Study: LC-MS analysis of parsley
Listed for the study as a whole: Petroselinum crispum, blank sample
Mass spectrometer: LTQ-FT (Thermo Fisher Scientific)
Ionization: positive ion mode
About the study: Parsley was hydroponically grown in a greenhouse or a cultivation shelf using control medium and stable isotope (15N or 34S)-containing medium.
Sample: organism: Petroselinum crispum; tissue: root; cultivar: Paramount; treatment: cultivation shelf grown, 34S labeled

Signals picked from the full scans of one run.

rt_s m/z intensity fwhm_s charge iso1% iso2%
3473 600.2749 1.0e5 22 - - -
3473 819.2878 3.3e4 71 1 55 -
3473 723.2616 2.4e4 32 - - -
3479 740.2678 1.5e5 33 1 38 -
3479 562.9525 2.8e4 285 - - -
3485 470.2742 1.5e5 16 - - -
3485 335.1122 4.9e4 22 - - -
3485 724.2481 3.2e4 54 - - -
3485 616.2686 1.7e4 115 - - -
3490 964.8316 2.7e4 44 - - -
3490 518.8378 1.5e4 156 - - -
3496 604.2691 1.6e5 33 1 30 -
3496 183.0861 1.5e5 1059 - - -
3496 626.2525 1.1e5 16 1 37 -
3496 859.2654 8.3e4 16 - - -
3496 677.0223 2.4e4 48 - - -
3496 1120.6071 2.2e4 84 - - -
3496 613.6878 1.4e4 64 - - -
3501 666.3224 4.9e4 27 - - -
3506 598.2597 1.4e5 22 - - -
3506 561.2908 3.4e4 22 - - -
3512 962.2367 2.4e4 27 - - -
3512 959.6803 2.2e4 95 - - -
3517 786.3002 1.6e5 22 - - -
3517 630.2867 3.0e4 27 - - -
3517 472.1912 1.9e4 25 - - -
3523 726.3177 1.4e5 25 1 36 -
3523 582.2241 4.6e4 26 - - -
3529 368.2426 1.7e5 19 - - -
3533 562.0726 2.0e4 209 - - -
3533 1122.3500 1.5e4 39 - - -
3537 776.3095 2.3e4 67 - - -
3542 372.6679 5.3e4 20 - - -
3542 375.2631 4.2e4 35 - - -
3547 962.2495 2.8e4 106 - - -
3547 481.1329 1.6e4 29 - - -
3552 626.2532 1.6e5 21 - - -
3552 566.2287 4.3e4 25 1 37 -
3552 967.4171 2.5e4 148 - - -
3552 834.3214 2.3e4 36 - - -
3552 673.2212 1.6e4 62 - - -
3552 480.4922 1.3e4 40 - - -
3558 801.2819 3.8e4 56 - - -
3558 964.8199 2.7e4 77 - - -
3563 650.2890 5.5e4 15 - - -
3563 582.2489 5.4e4 35 - - -
3563 613.2953 4.8e4 31 - - -
3568 325.2111 1.4e4 53 - - -
3573 726.3197 7.2e4 42 1 44 -
3573 357.1322 3.7e4 25 - - -
3573 431.3247 2.4e4 30 - - -
3578 630.2841 6.0e4 20 1 41 -
3578 417.1018 2.0e4 20 - - -
3582 728.2832 8.6e4 31 1 41 -
3582 833.3085 2.3e4 62 - - -
3587 616.2690 1.3e5 26 1 32 -
3593 745.2738 1.6e5 22 1 31 -
3599 401.3159 1.3e5 16 - - -
3599 806.3211 2.1e4 26 - - -
3599 516.9761 2.0e4 40 - - -
3599 439.2067 1.8e4 26 - - -
3604 801.2954 5.8e4 19 - - -
3604 967.4068 2.1e4 53 - - -
3609 808.3323 2.8e4 29 - - -
3613 398.2436 1.5e5 19 - - -
3613 278.2110 7.7e4 24 - - -
3613 834.3222 6.7e4 25 1 37 -
3613 582.2528 4.1e4 19 - - -
3613 550.2397 3.1e4 35 - - -
3613 747.0934 2.0e4 51 - - -
3618 600.2738 9.2e4 20 - - -
3618 435.2478 7.0e4 24 - - -
3618 1127.6234 1.8e4 35 - - -
3618 712.2967 1.6e4 36 - - -
3623 832.3060 1.2e5 42 - - -
3623 776.3027 5.2e4 21 - - -
3623 629.2724 4.5e4 40 - - -
3629 579.2548 1.8e4 88 - - -
3629 552.2595 1.5e4 53 - - -
3634 798.2816 6.3e4 39 1 48 -
3634 726.3242 1.5e4 29 - - -
3640 774.2898 1.2e5 29 1 48 -
3640 788.3182 5.1e4 23 - - -
3646 628.2692 1.4e5 46 - - -
3646 673.2256 1.6e4 72 - - -
3646 818.2905 1.5e4 46 - - -
3652 439.2792 1.1e5 24 - - -
3652 750.3411 2.6e4 24 - - -
3658 566.2313 1.5e5 30 - - -
3664 598.2592 1.3e5 35 1 33 -
3664 580.2490 6.2e4 24 - - -
3681 745.2734 9.5e4 25 1 35 17
3681 683.2728 7.2e4 15 - - -
3681 612.6459 2.1e4 176 - - -
3686 977.3115 3.3e4 24 - - -
3686 481.1341 1.6e4 49 - - -
3690 638.2726 1.5e5 14 - - -
3690 439.2437 5.9e4 19 - - -
3690 743.2638 5.9e4 43 - - -
3690 699.3013 3.7e4 19 - - -
3695 747.0894 2.0e4 33 - - -
3700 784.3027 7.5e4 19 - - -
3700 470.1998 3.5e4 19 - - -
3700 298.2366 1.4e4 19 - - -
3709 628.2697 1.5e5 18 1 34 18
3721 671.9650 1.2e5 27 - - -
3724 1127.6424 1.7e5 15 - - -
3724 747.0993 1.5e5 15 - - -
3724 569.3777 1.4e5 23 - - -
3724 1122.3486 1.3e5 36 - - -
3724 568.5800 1.3e5 23 - - -
3724 567.9415 1.3e5 23 - - -
3724 615.7857 1.0e5 14 - - -
3724 839.1625 9.6e4 28 - - -
3724 560.7590 8.3e4 23 - - -
3724 561.6347 7.4e4 32 - - -
3724 527.0724 7.4e4 18 - - -
3724 569.7680 5.6e4 15 - - -
3724 568.9536 4.9e4 15 - - -
3727 113.6524 1.7e5 18 - - -
3727 560.3216 1.6e5 27 - - -
3727 561.1994 1.5e5 23 - - -
3727 568.6114 1.3e5 11 - - -
3727 567.9695 1.2e5 18 - - -
3727 567.9120 1.2e5 15 - - -
3727 518.4630 1.1e5 23 - - -
3727 559.4505 8.4e4 18 - - -
3727 518.0920 7.3e4 27 - - -
3727 569.6445 6.0e4 18 - - -
3729 613.6902 6.6e4 41 - - -
3736 280.2270 4.8e4 28 - - -
3745 643.2853 2.1e4 20 - - -
3750 745.2734 1.5e5 25 1 37 -
3750 646.2835 3.6e4 41 1 32 -
3750 674.4766 1.5e4 52 - - -
3755 610.2586 1.0e5 36 1 29 -
3755 582.2642 9.6e4 20 - - -
3765 742.2627 3.4e4 36 - - -
3765 565.1546 2.2e4 350 - - -
3765 804.2882 1.4e4 25 - - -
3770 743.2638 6.0e4 45 - - -
3770 798.2796 4.3e4 21 - - -
3770 171.0762 4.3e4 240 - - -
3770 644.2624 3.0e4 95 - - -
3776 630.2855 1.3e5 21 1 34 -
3776 271.0598 3.2e4 456 - - -
3776 744.2781 3.2e4 59 - - -
3781 564.2150 3.6e4 26 - - -
3786 750.2027 2.3e4 323 - - -
3791 387.2271 9.5e4 27 - - -
3791 614.3036 3.6e4 60 - - -
3791 718.3515 3.3e4 32 - - -
3797 549.2903 1.5e4 76 - - -
3802 758.2955 1.1e5 22 - - -
3802 792.3393 3.4e4 49 1 37 -
3808 727.2828 1.1e5 22 - - -
3808 820.3052 8.8e4 54 1 41 -
3808 811.4463 7.7e4 16 - - -
3808 552.2536 6.8e4 27 - - -
3808 426.2473 3.0e4 22 - - -
3808 614.7401 2.0e4 217 - - -
3808 967.4186 1.9e4 89 - - -
3814 726.2685 5.9e4 27 - - -
3814 609.2647 4.2e4 27 1 37 -
3814 381.2388 1.3e4 22 - - -
3819 630.2848 1.1e5 27 1 34 -
3819 566.2554 1.0e5 21 1 40 -
3824 800.2881 1.6e4 52 - - -
3824 563.8364 1.3e4 65 - - -
3829 559.2436 2.8e4 23 - - -
3835 405.2380 8.6e4 28 1 27 -
3841 391.2838 1.8e4 274 - - -
3841 491.2733 1.7e4 28 - - -
3846 624.2941 4.5e4 22 - - -
3846 641.2008 3.5e4 27 1 59 -
3852 743.2588 3.8e4 37 1 39 -
3857 784.3045 1.5e5 20 1 44 -
3857 572.2800 9.2e4 20 - - -
3857 577.2397 7.2e4 26 1 33 -
3862 445.3056 9.1e4 19 - - -
3867 610.2583 1.1e5 20 1 34 -
3867 727.2830 9.5e4 17 1 39 -
3867 294.2423 7.0e4 20 - - -
3867 233.1897 5.2e4 20 - - -
3867 658.2812 5.0e4 28 - - -
3867 588.2740 3.1e4 20 - - -
3867 962.2436 2.5e4 187 - - -
3867 552.2594 1.3e4 42 - - -
3871 241.1585 8.7e4 18 - - -
3871 364.1738 5.7e4 18 - - -
3871 275.1262 5.3e4 15 - - -
3871 277.1420 2.5e4 18 - - -
3871 388.2475 2.3e4 13 - - -
3871 562.0729 2.2e4 324 - - -
3871 790.3215 2.2e4 18 - - -
3874 676.2879 3.1e4 20 - - -
3874 612.6486 2.0e4 47 - - -
3874 748.6451 1.9e4 31 - - -
3874 597.2580 1.7e4 25 - - -
3874 1124.1100 1.7e4 76 - - -
3877 518.7428 4.5e4 16 - - -
3877 758.2905 2.6e4 20 - - -
3877 339.0916 2.5e4 21 - - -
3880 439.3563 1.4e5 16 1 33 -
3880 396.2000 8.8e4 21 - - -
3880 795.4533 7.0e4 16 1 48 -
3880 979.4853 5.1e4 25 1 51 -
3880 526.7288 4.3e4 16 2 59 -
3880 483.1348 4.1e4 16 - - -
3880 995.4610 2.4e4 16 - - -
3880 1010.4171 1.5e4 16 - - -
3883 832.3084 4.2e4 22 - - -
3887 453.2607 2.0e4 20 - - -
3887 249.2059 1.8e4 100 - - -
3896 656.2638 2.6e4 24 - - -
3900 967.4173 1.7e4 56 - - -
3900 437.2614 1.7e4 22 - - -
3906 552.2533 8.8e4 32 1 37 -
3906 596.2623 5.5e4 26 1 38 -
3906 763.2839 4.9e4 27 - - -
3906 612.6456 1.6e4 33 - - -
3912 559.2416 2.8e4 22 2 51 -
3917 611.2810 1.2e5 28 1 32 -
3917 608.2426 1.1e5 22 - - -
3917 610.2565 4.3e4 16 - - -
3917 718.3514 3.1e4 53 - - -
3923 614.3182 3.0e4 65 - - -
3923 564.2369 2.0e4 22 - - -
3928 743.2607 1.8e4 39 - - -
3934 640.2682 1.3e5 29 1 33 -
3934 577.2382 5.6e4 34 1 24 -
3940 387.3364 9.1e4 18 - - -
3940 435.2488 1.7e4 29 - - -
3946 417.2378 2.1e4 29 - - -
3952 630.2847 1.1e5 22 - - -
3952 742.2602 1.9e4 51 - - -
3952 452.2464 1.9e4 37 - - -
3957 535.2642 4.2e4 21 - - -
3967 878.3236 4.0e4 20 - - -
3967 1018.3321 3.0e4 25 - - -
3967 198.1850 2.7e4 452 - - -
3967 843.0969 2.2e4 143 - - -
3967 967.4200 1.8e4 129 - - -
3967 561.1964 1.5e4 46 - - -
3972 451.2434 6.0e4 54 - - -
3977 598.2588 1.5e5 36 1 32 -
3977 768.3270 4.5e4 21 - - -
3977 738.3152 2.7e4 21 - - -
3977 610.2564 1.5e4 26 - - -
3982 566.2554 2.2e4 36 1 40 -
3982 959.6814 1.6e4 67 - - -
3987 608.2426 1.1e5 21 - - -
3987 718.3516 9.3e4 42 1 50 -
3987 626.2534 1.6e4 27 - - -
3998 781.4353 2.4e4 26 - - -
4003 318.2999 1.7e5 21 - - -
4008 602.2157 7.4e4 21 - - -
4014 640.2687 2.1e4 21 - - -
4024 421.2326 1.3e4 45 - - -
4029 768.3286 4.3e4 19 - - -
4034 753.3169 9.0e4 19 - - -
4034 377.2435 3.7e4 34 - - -
4034 612.6451 1.5e4 50 - - -
4034 518.4640 1.3e4 176 - - -
4039 403.2217 2.8e4 25 - - -
4039 507.2671 2.4e4 24 - - -
4043 1129.3939 2.7e4 34 - - -
4043 516.2702 2.5e4 29 - - -
4043 961.3121 2.0e4 19 - - -
4043 614.7379 1.9e4 83 - - -
4048 740.2853 6.3e4 24 - - -
4053 893.3362 3.9e4 39 1 55 -
4053 1041.3849 3.0e4 49 - - -
4053 562.9522 2.2e4 91 - - -
4053 1120.6220 2.0e4 74 - - -
4053 675.7494 1.7e4 102 - - -
4053 518.8356 1.4e4 35 - - -
4058 1018.3330 1.7e5 30 1 53 -
4058 564.2385 5.5e4 20 1 36 -
4058 1016.3345 3.7e4 20 1 61 -
4058 1071.3954 2.1e4 60 - - -
4058 612.6513 1.4e4 35 - - -
4058 481.1334 1.4e4 44 - - -
4058 425.3063 1.3e4 40 - - -
4063 361.2479 1.3e5 19 1 24 -
4063 598.2593 1.2e5 25 - - -
4063 717.4939 1.2e5 19 - - -
4063 343.2374 3.5e4 24 - - -
4063 747.0881 1.6e4 83 - - -
4068 433.2330 2.9e4 20 - - -
4068 517.7193 2.7e4 104 - - -
4068 202.0257 2.6e4 24 - - -
4068 1124.0956 1.6e4 47 - - -
4068 563.8328 1.3e4 259 - - -
4073 593.2324 1.7e5 28 1 22 -
4073 576.2281 6.5e4 24 - - -
4073 609.2294 6.5e4 19 - - -
4073 575.2220 5.6e4 20 - - -
4073 591.2176 3.9e4 24 1 43 -
4073 600.2736 2.5e4 28 - - -
4073 625.2247 2.0e4 23 - - -
4073 1124.1250 1.4e4 58 - - -
4078 684.2581 6.9e4 18 1 37 -
4083 944.5196 8.1e4 22 1 48 -
4083 681.2939 2.7e4 20 - - -
4086 927.4936 6.8e4 17 1 57 -
4090 847.2802 3.2e4 15 - - -
4090 359.2607 1.3e4 119 - - -
4094 644.2475 7.8e4 28 1 41 -
4094 649.2024 5.9e4 23 1 53 -
4094 665.1771 5.4e4 33 1 40 -
4094 489.1538 2.7e4 25 - - -
4098 410.3047 2.1e4 25 - - -
4101 324.2067 4.1e4 452 - - -
4101 564.2149 2.7e4 25 - - -
4106 583.2541 9.8e4 23 - - -
4106 486.7421 2.6e4 37 - - -
4106 380.1686 1.5e4 26 - - -
4106 532.2650 1.4e4 23 - - -
4111 716.3371 3.8e4 30 - - -
4111 565.1572 1.6e4 90 - - -
4116 566.2319 1.1e5 19 1 29 -
4116 403.2221 1.0e5 24 1 24 -
4120 315.1219 2.3e4 23 - - -
4125 550.2579 1.2e5 19 1 32 -
4125 706.2915 8.8e4 23 - - -
4125 800.3138 3.5e4 19 - - -
4130 610.2588 9.1e4 23 - - -
4130 750.2042 1.8e4 38 - - -
4130 677.0229 1.6e4 90 - - -
4130 612.6462 1.5e4 48 - - -
4134 672.2951 5.4e4 19 - - -
4134 961.3068 2.7e4 19 - - -
4139 582.2646 5.4e4 18 - - -
4144 667.2783 6.9e4 23 1 32 -
4144 959.6822 1.7e4 105 - - -
4148 622.2791 1.5e5 18 1 36 -
4148 341.2503 2.5e4 286 - - -
4158 534.2420 4.0e4 20 - - -
4163 712.3095 6.6e4 21 - - -
4163 485.2408 3.2e4 21 - - -
4168 419.2538 7.3e4 30 1 24 -
4168 459.2462 5.6e4 30 - - -
4168 550.2339 4.5e4 21 - - -
4168 399.1435 4.0e4 21 - - -
4168 475.2164 3.3e4 30 - - -
4168 1124.1116 1.6e4 76 - - -
4174 389.2430 3.8e4 20 - - -
4179 611.2807 1.6e5 24 1 34 -
4179 718.3524 1.3e5 25 1 41 -
4179 674.3110 1.1e5 19 - - -
4179 327.2711 2.7e4 264 - - -
4179 343.2659 2.2e4 286 - - -
4179 584.2413 1.9e4 19 - - -
4183 439.3564 6.3e4 18 - - -
4183 795.4489 4.8e4 18 - - -
4188 564.2170 3.1e4 18 - - -
4199 613.6860 6.6e4 10 - - -
4202 552.0234 1.6e5 20 - - -
4202 310.0862 1.5e5 20 - - -
4202 747.0934 1.5e5 24 - - -
4202 551.9357 1.4e5 20 - - -
4202 181.0440 1.2e5 14 - - -
4202 552.5685 1.1e5 17 - - -
4202 534.2452 7.8e4 20 - - -
4205 552.4802 1.7e5 20 1 49 -
4205 553.3517 1.6e5 14 - - -
4205 552.5091 1.4e5 20 1 58 -
4205 553.4540 1.4e5 17 - - -
4205 563.8321 1.4e5 28 - - -
4205 553.1543 1.3e5 20 3 66 -
4205 552.5980 1.2e5 17 - - -
4205 553.1355 1.1e5 24 - - -
4205 519.5886 1.0e5 20 - - -
4205 615.7875 9.0e4 21 - - -
4205 553.4250 6.7e4 27 - - -
4207 1127.6345 1.7e5 11 - - -
4207 1122.3639 1.7e5 24 - - -
4207 677.0198 1.6e5 17 - - -
4207 552.5396 1.5e5 20 1 52 -
4207 518.0919 1.3e5 14 - - -
4207 610.5699 1.2e5 27 - - -
4207 551.9061 1.0e5 21 - - -
4210 518.4635 1.3e5 9 - - -
4210 551.9932 1.2e5 24 - - -
4210 560.7619 7.5e4 24 - - -
4219 389.2433 6.0e4 16 - - -
4223 410.3054 2.7e4 30 - - -
4227 649.3338 2.1e4 18 - - -
4232 657.2852 1.0e5 30 1 40 -
4232 271.0597 2.3e4 151 - - -
4238 651.1533 1.8e4 30 - - -
4244 405.2379 8.2e4 23 - - -
4244 696.4910 2.1e4 21 - - -
4255 583.2550 1.4e5 23 1 36 -
4255 579.2896 6.9e4 19 - - -
4255 450.2457 3.0e4 20 - - -
4259 485.2866 4.7e4 79 - - -
4259 324.2067 4.1e4 160 - - -
4259 608.2425 4.0e4 26 - - -
